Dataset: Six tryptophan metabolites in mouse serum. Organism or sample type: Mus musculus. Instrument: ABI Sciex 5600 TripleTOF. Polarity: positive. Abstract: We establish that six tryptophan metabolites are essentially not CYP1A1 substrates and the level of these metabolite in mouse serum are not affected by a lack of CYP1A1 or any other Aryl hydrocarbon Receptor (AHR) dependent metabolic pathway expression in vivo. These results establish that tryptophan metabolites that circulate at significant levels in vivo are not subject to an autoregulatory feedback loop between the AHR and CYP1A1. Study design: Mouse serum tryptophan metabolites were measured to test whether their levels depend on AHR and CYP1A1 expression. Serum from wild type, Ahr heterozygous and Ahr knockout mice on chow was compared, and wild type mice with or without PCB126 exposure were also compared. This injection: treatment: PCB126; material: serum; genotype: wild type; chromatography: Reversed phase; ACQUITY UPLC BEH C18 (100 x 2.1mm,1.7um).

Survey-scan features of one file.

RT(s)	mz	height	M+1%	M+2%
285	562.363	2.8e2	-	-
285	585.410	2.7e2	-	-
285	333.225	2.7e2	-	-
285	507.320	2.6e2	-	-
285	308.206	2.6e2	-	-
285	327.143	2.5e2	-	-
285	256.123	2.4e2	-	-
285	659.480	2.4e2	-	-
285	373.184	2.3e2	-	-
285	501.300	2.1e2	-	-
285	529.378	1.6e2	-	-
285	184.986	1.6e2	-	-
288	253.104	1.4e3	-	-
288	195.100	4.4e2	-	-
288	214.113	3.3e2	-	-
288	177.090	3.2e2	-	-
288	263.140	2.0e2	-	-
288	449.304	1.8e2	-	-
288	504.321	1.7e2	-	-
288	357.223	1.3e2	-	-
292	211.094	1.4e3	-	-
292	829.551	1.7e2	-	-
295	217.106	1.7e3	-	-
295	257.100	1.6e3	-	-
295	335.125	9.3e2	-	-
295	144.101	7.5e2	-	-
295	125.106	5.5e2	-	-
295	215.090	2.8e2	-	-
297	130.966	2.2e3	-	-
297	432.266	5.7e2	-	-
297	208.943	5.2e2	-	-
297	643.450	4.9e2	-	-
297	582.392	4.2e2	-	-
297	201.073	4.0e2	-	-
297	465.305	3.9e2	-	-
297	599.388	3.8e2	-	-
297	423.258	3.7e2	-	-
297	385.219	3.7e2	-	-
297	145.929	3.6e2	-	-
297	562.325	3.2e2	-	-
